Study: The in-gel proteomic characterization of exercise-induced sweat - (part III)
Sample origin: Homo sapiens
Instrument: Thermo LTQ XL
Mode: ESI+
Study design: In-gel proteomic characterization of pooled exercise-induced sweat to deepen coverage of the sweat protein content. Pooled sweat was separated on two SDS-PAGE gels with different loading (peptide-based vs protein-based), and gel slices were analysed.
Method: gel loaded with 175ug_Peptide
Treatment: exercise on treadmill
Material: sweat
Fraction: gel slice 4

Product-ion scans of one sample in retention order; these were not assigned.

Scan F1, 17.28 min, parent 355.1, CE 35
261.0 | 40 / 267.1 | 999
285.0 | 110 / 311.1 | 25
318.8 | 25 / 336.2 | 43
336.9 | 443 / 337.8 | 88
339.0 | 62 / 355.2 | 41

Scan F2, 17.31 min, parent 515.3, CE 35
158.0 | 56 / 175.1 | 254
214.2 | 45 / 225.0 | 117
242.1 | 268 / 256.6 | 89
257.2 | 399 / 271.4 | 73
274.3 | 203 / 341.2 | 150
367.3 | 106 / 368.1 | 70
379.1 | 45 / 380.0 | 69
382.2 | 46 / 385.3 | 72
401.0 | 106 / 401.9 | 64
420.8 | 296 / 421.9 | 184
431.1 | 51 / 434.9 | 44
455.1 | 47 / 470.4 | 48
471.1 | 48 / 472.0 | 42
478.9 | 81 / 480.2 | 326
481.4 | 460 / 486.9 | 53
494.7 | 77 / 495.6 | 57
496.9 | 999 / 497.8 | 396
498.4 | 746 / 505.9 | 73

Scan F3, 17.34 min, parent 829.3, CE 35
232.2 | 46 / 337.3 | 36
347.3 | 53 / 380.2 | 43
572.4 | 84 / 589.4 | 242
692.9 | 103 / 693.8 | 36
702.9 | 39 / 714.0 | 122
714.8 | 376 / 715.8 | 77
717.7 | 29 / 732.1 | 29
733.7 | 33 / 734.7 | 221
735.7 | 80 / 743.9 | 51
756.8 | 38 / 767.1 | 64
769.1 | 92 / 782.8 | 34
784.1 | 57 / 785.8 | 33
790.3 | 37 / 792.6 | 172
793.7 | 96 / 794.7 | 95
804.6 | 42 / 808.6 | 142
809.7 | 81 / 810.8 | 999
811.6 | 396 / 812.3 | 229
813.3 | 38 / 819.1 | 28

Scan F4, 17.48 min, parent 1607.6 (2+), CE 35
1228.5 | 650 / 1387.5 | 441
1493.4 | 999 / 1560.4 | 533
1589.3 | 511

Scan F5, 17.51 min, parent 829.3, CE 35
232.1 | 41 / 440.3 | 31
483.3 | 48 / 538.2 | 30
563.2 | 34 / 572.6 | 66
580.7 | 46 / 589.3 | 304
598.4 | 66 / 625.2 | 27
672.0 | 31 / 692.8 | 100
696.5 | 40 / 700.5 | 29
714.7 | 519 / 715.7 | 91
717.0 | 33 / 732.7 | 62
734.7 | 193 / 735.9 | 128
752.2 | 57 / 767.3 | 30
769.2 | 78 / 770.6 | 39
775.0 | 31 / 782.6 | 43
784.0 | 29 / 784.8 | 42
785.5 | 36 / 788.2 | 43
793.5 | 104 / 808.7 | 63
810.8 | 999 / 811.8 | 524
812.5 | 130 / 829.1 | 83

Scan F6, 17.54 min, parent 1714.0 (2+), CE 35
1281.5 | 911 / 1356.7 | 357
1582.6 | 529 / 1590.3 | 431
1610.3 | 133 / 1665.7 | 284
1673.4 | 999 / 1678.7 | 242

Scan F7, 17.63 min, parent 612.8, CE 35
432.9 | 50 / 461.9 | 49
476.0 | 170 / 477.0 | 57
480.8 | 41 / 484.3 | 36
496.7 | 49 / 497.9 | 274
499.1 | 272 / 516.6 | 50
517.7 | 168 / 518.7 | 502
519.7 | 39 / 535.7 | 62
538.9 | 36 / 540.0 | 84
552.5 | 37 / 555.5 | 71
565.9 | 70 / 566.9 | 56
568.1 | 157 / 569.1 | 99
569.9 | 74 / 570.8 | 71
571.6 | 39 / 574.2 | 132
576.1 | 306 / 577.0 | 292
582.1 | 44 / 592.0 | 55
592.9 | 74 / 594.0 | 999
594.9 | 948 / 595.9 | 63
602.8 | 61 / 612.9 | 51

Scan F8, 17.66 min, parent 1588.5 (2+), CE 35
807.9 | 622 / 1021.6 | 999
1180.1 | 509 / 1221.5 | 652
1283.9 | 508 / 1356.0 | 436
1396.3 | 830 / 1472.8 | 316
1547.1 | 767

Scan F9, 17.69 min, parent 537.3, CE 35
381.3 | 181 / 422.9 | 28
442.9 | 85 / 443.8 | 33
477.3 | 480 / 501.9 | 20
518.6 | 209 / 519.5 | 999

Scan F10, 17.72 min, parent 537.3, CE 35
381.3 | 174 / 423.0 | 24
442.8 | 94 / 443.9 | 43
477.2 | 400 / 518.6 | 124
519.4 | 999 / 521.0 | 32

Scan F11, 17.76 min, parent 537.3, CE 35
381.2 | 184 / 422.8 | 24
442.9 | 60 / 443.9 | 26
477.2 | 434 / 493.1 | 23
500.8 | 22 / 518.7 | 129
519.4 | 999 / 520.6 | 38

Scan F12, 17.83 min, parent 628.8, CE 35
424.9 | 81 / 492.0 | 77
493.0 | 137 / 500.4 | 68
513.1 | 74 / 513.9 | 120
514.9 | 221 / 532.0 | 88
533.3 | 81 / 534.2 | 165
534.9 | 192 / 542.7 | 62
552.7 | 51 / 553.8 | 49
557.0 | 48 / 565.9 | 53
567.7 | 89 / 568.7 | 80
583.0 | 93 / 584.1 | 61
584.9 | 50 / 587.3 | 62
589.8 | 89 / 590.8 | 64
592.2 | 447 / 593.0 | 99
594.6 | 42 / 604.1 | 68
607.7 | 38 / 608.7 | 53
609.9 | 842 / 610.8 | 999
611.7 | 133 / 614.6 | 40
619.3 | 110 / 628.8 | 161

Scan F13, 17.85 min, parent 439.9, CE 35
158.8 | 25 / 281.9 | 31
286.4 | 36 / 303.0 | 52
306.9 | 24 / 311.4 | 28
324.9 | 96 / 326.0 | 77
344.0 | 33 / 345.0 | 162
345.9 | 171 / 349.4 | 31
354.6 | 45 / 360.1 | 37
365.1 | 25 / 367.2 | 51
368.3 | 36 / 379.2 | 62
380.1 | 24 / 385.7 | 34
394.6 | 25 / 395.4 | 33
396.0 | 113 / 397.3 | 110
398.3 | 30 / 403.2 | 55
404.1 | 108 / 410.1 | 63
411.6 | 41 / 412.6 | 37
420.0 | 80 / 421.0 | 651
421.9 | 999 / 422.9 | 173
430.3 | 58 / 439.9 | 105

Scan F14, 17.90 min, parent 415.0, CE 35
260.4 | 21 / 300.8 | 125
316.1 | 27 / 321.0 | 163
321.8 | 66 / 327.0 | 927
328.8 | 63 / 344.4 | 56
345.1 | 28 / 355.4 | 39
360.9 | 30 / 368.2 | 24
369.0 | 44 / 370.3 | 56
371.0 | 52 / 372.2 | 26
374.0 | 23 / 379.1 | 72
380.0 | 24 / 384.9 | 21
387.3 | 25 / 388.3 | 24
396.2 | 193 / 397.0 | 999
397.8 | 151 / 399.0 | 53
405.8 | 29 / 414.8 | 141

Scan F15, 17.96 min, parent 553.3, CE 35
406.7 | 32 / 416.9 | 41
422.4 | 222 / 424.3 | 58
438.3 | 135 / 438.9 | 62
439.9 | 35 / 457.4 | 22
458.8 | 137 / 459.8 | 68
468.1 | 24 / 482.2 | 37
493.3 | 999 / 496.7 | 31
509.0 | 42 / 510.1 | 31
511.1 | 32 / 511.8 | 39
515.2 | 21 / 516.8 | 95
518.2 | 200 / 523.2 | 29
532.9 | 63 / 534.2 | 153
534.9 | 611 / 536.0 | 567
553.7 | 49

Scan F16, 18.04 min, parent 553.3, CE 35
417.0 | 31 / 421.6 | 30
422.3 | 325 / 424.6 | 63
434.4 | 28 / 438.2 | 136
438.9 | 44 / 456.9 | 20
458.8 | 108 / 460.0 | 50
464.9 | 24 / 482.1 | 23
493.3 | 999 / 508.9 | 55
510.1 | 38 / 511.3 | 54
514.7 | 22 / 516.9 | 69
518.2 | 222 / 522.5 | 24
523.8 | 30 / 530.5 | 22
532.9 | 47 / 534.0 | 45
534.8 | 525 / 536.0 | 606
543.6 | 31 / 544.5 | 31

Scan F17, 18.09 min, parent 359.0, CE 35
264.9 | 37 / 268.0 | 27
269.9 | 56 / 278.7 | 34
296.1 | 21 / 315.3 | 33
316.1 | 29 / 323.1 | 45
326.9 | 62 / 330.3 | 25
338.8 | 90 / 340.8 | 999
342.0 | 83 / 343.0 | 22
351.2 | 21 / 358.6 | 117

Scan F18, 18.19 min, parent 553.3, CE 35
422.3 | 211 / 424.4 | 35
425.2 | 22 / 438.3 | 96
439.1 | 57 / 458.9 | 89
459.9 | 47 / 475.4 | 26
482.4 | 39 / 493.3 | 999
494.3 | 25 / 509.7 | 21
511.4 | 46 / 517.0 | 54
518.3 | 194 / 523.4 | 22
532.9 | 40 / 534.0 | 38
534.8 | 438 / 536.0 | 418
543.0 | 22

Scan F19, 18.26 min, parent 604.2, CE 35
423.0 | 67 / 429.9 | 39
458.3 | 43 / 467.8 | 142
472.0 | 97 / 489.9 | 326
507.4 | 74 / 508.1 | 327
509.7 | 492 / 510.7 | 106
514.1 | 39 / 524.0 | 50
527.6 | 98 / 533.2 | 45
541.4 | 57 / 542.6 | 60
543.3 | 426 / 544.3 | 715
546.5 | 42 / 550.1 | 215
557.5 | 86 / 559.0 | 62
560.0 | 190 / 560.9 | 125
561.6 | 66 / 563.0 | 44
565.8 | 54 / 567.9 | 687
568.6 | 171 / 583.6 | 146
584.3 | 167 / 585.4 | 370
586.1 | 999 / 587.0 | 265
593.6 | 53 / 595.3 | 81

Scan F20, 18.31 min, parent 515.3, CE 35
158.1 | 83 / 175.1 | 419
208.1 | 47 / 210.3 | 27
214.2 | 58 / 224.6 | 29
225.2 | 123 / 242.1 | 465
257.0 | 689 / 271.3 | 88
274.2 | 174 / 306.2 | 29
323.2 | 38 / 324.1 | 53
325.2 | 60 / 341.2 | 223
367.3 | 110 / 368.2 | 111
370.3 | 29 / 382.2 | 68
384.6 | 35 / 385.2 | 118
400.9 | 30 / 402.3 | 70
420.7 | 64 / 421.8 | 41
455.2 | 36 / 463.3 | 57
473.3 | 65 / 478.9 | 29
479.7 | 58 / 480.4 | 384
481.3 | 648 / 496.7 | 205
497.5 | 407 / 498.4 | 999

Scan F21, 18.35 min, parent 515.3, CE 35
157.2 | 33 / 158.0 | 90
175.1 | 592 / 208.1 | 57
214.1 | 71 / 225.1 | 149
242.1 | 468 / 256.5 | 102
257.1 | 717 / 271.2 | 120
274.2 | 230 / 324.3 | 43
325.3 | 56 / 341.3 | 257
367.2 | 122 / 368.2 | 117
382.3 | 49 / 384.2 | 32
385.2 | 130 / 400.9 | 38
402.2 | 70 / 420.3 | 80
421.0 | 36 / 421.9 | 47
444.2 | 42 / 463.4 | 54
469.5 | 38 / 470.5 | 30
473.3 | 83 / 479.3 | 50
480.3 | 542 / 481.4 | 759
496.7 | 289 / 497.7 | 619
498.4 | 999 / 505.6 | 34

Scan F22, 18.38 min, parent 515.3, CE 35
158.1 | 90 / 175.1 | 405
208.1 | 42 / 214.1 | 72
225.2 | 123 / 242.0 | 380
255.9 | 28 / 257.1 | 588
271.2 | 87 / 274.2 | 159
306.2 | 27 / 323.2 | 27
324.3 | 51 / 325.2 | 34
341.1 | 174 / 367.3 | 118
368.3 | 110 / 370.2 | 33
382.2 | 64 / 384.3 | 29
385.2 | 115 / 402.3 | 35
420.2 | 41 / 420.9 | 56
421.9 | 41 / 462.9 | 27
463.5 | 54 / 469.3 | 35
470.9 | 28 / 473.3 | 56
480.3 | 424 / 481.3 | 596
496.1 | 28 / 496.8 | 170
497.5 | 404 / 498.4 | 999

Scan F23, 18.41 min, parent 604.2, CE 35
447.0 | 49 / 467.8 | 58
489.8 | 345 / 507.7 | 272
508.3 | 272 / 509.9 | 475
510.9 | 108 / 524.5 | 58
527.7 | 91 / 528.5 | 47
541.0 | 45 / 542.1 | 48
543.4 | 298 / 544.2 | 782
545.0 | 53 / 546.1 | 51
547.1 | 74 / 550.2 | 131
557.7 | 44 / 559.5 | 65
560.3 | 114 / 561.2 | 101
562.4 | 51 / 563.3 | 47
566.0 | 87 / 567.3 | 234
568.1 | 727 / 574.0 | 59
576.8 | 57 / 583.4 | 203
584.1 | 112 / 585.1 | 286
585.8 | 999 / 586.6 | 456
587.5 | 72 / 594.6 | 114

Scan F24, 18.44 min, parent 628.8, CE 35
424.9 | 42 / 491.6 | 67
493.1 | 75 / 500.2 | 45
513.9 | 251 / 514.9 | 337
531.5 | 60 / 533.7 | 73
534.9 | 364 / 541.3 | 40
548.1 | 51 / 551.6 | 43
552.4 | 56 / 557.4 | 67
568.1 | 151 / 569.0 | 80
570.1 | 42 / 571.2 | 44
571.9 | 57 / 574.9 | 38
582.1 | 45 / 583.1 | 64
584.0 | 73 / 584.7 | 72
587.1 | 73 / 589.6 | 48
590.4 | 200 / 591.9 | 391
592.5 | 627 / 606.7 | 40
607.9 | 73 / 609.8 | 999
610.8 | 778 / 612.0 | 97
619.2 | 93 / 628.7 | 82

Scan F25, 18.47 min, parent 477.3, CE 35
236.0 | 160 / 247.2 | 174
282.2 | 33 / 335.1 | 68
341.0 | 27 / 347.2 | 174
362.3 | 42 / 363.0 | 116
364.2 | 87 / 365.1 | 38
374.4 | 60 / 375.6 | 36
381.0 | 50 / 382.8 | 222
383.9 | 87 / 393.2 | 26
394.5 | 31 / 397.0 | 38
400.5 | 33 / 403.8 | 27
406.2 | 169 / 419.6 | 27
432.5 | 56 / 433.2 | 43
434.3 | 30 / 435.4 | 31
436.1 | 41 / 441.1 | 74
442.4 | 349 / 443.5 | 72
447.5 | 34 / 456.8 | 92
457.9 | 57 / 459.0 | 999
460.1 | 300 / 467.9 | 45

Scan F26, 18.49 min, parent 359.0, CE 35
265.0 | 43 / 269.2 | 21
269.9 | 42 / 271.0 | 24
278.9 | 45 / 287.8 | 32
312.6 | 20 / 314.6 | 34
316.1 | 25 / 317.8 | 29
322.8 | 60 / 323.5 | 21
329.2 | 22 / 330.7 | 31
339.0 | 30 / 340.8 | 999
341.9 | 90 / 358.8 | 115

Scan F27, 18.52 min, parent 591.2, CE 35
454.7 | 26 / 476.8 | 88
496.8 | 111 / 497.9 | 55
531.2 | 999 / 546.3 | 101
547.3 | 79 / 549.3 | 57
552.9 | 23 / 554.9 | 54
556.2 | 28 / 571.8 | 22
573.0 | 480 / 574.3 | 72
591.6 | 30

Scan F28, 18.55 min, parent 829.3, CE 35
232.1 | 162 / 312.0 | 49
323.2 | 48 / 341.1 | 69
355.3 | 84 / 380.4 | 66
483.2 | 61 / 572.4 | 215
580.9 | 113 / 589.3 | 552
598.4 | 87 / 603.3 | 49
693.2 | 121 / 714.7 | 369
715.5 | 116 / 732.1 | 120
734.2 | 74 / 734.9 | 100
735.8 | 50 / 751.2 | 54
759.1 | 49 / 767.5 | 79
769.1 | 101 / 775.2 | 48
777.7 | 67 / 782.8 | 60
784.4 | 64 / 792.7 | 154
793.4 | 119 / 794.4 | 120
807.6 | 66 / 808.8 | 113
809.8 | 125 / 810.9 | 999
811.6 | 410 / 812.4 | 506

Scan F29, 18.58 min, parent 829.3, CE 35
232.1 | 149 / 355.1 | 56
465.4 | 74 / 475.0 | 49
483.2 | 182 / 571.7 | 90
572.5 | 142 / 580.4 | 48
581.5 | 57 / 589.3 | 519
619.1 | 51 / 638.3 | 56
692.7 | 174 / 693.8 | 71
714.7 | 441 / 715.5 | 112
732.6 | 78 / 734.8 | 137
735.8 | 112 / 753.5 | 58
757.7 | 55 / 769.4 | 109
782.8 | 142 / 785.4 | 91
787.4 | 88 / 792.8 | 170
793.5 | 187 / 794.5 | 48
805.4 | 51 / 808.9 | 177
810.3 | 318 / 810.9 | 820
811.6 | 999 / 812.4 | 541
815.8 | 114 / 829.7 | 84

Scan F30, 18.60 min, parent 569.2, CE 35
328.0 | 24 / 455.0 | 56
472.8 | 23 / 474.8 | 40
508.5 | 125 / 509.2 | 999
532.9 | 54 / 550.6 | 228
551.5 | 221 / 560.0 | 20
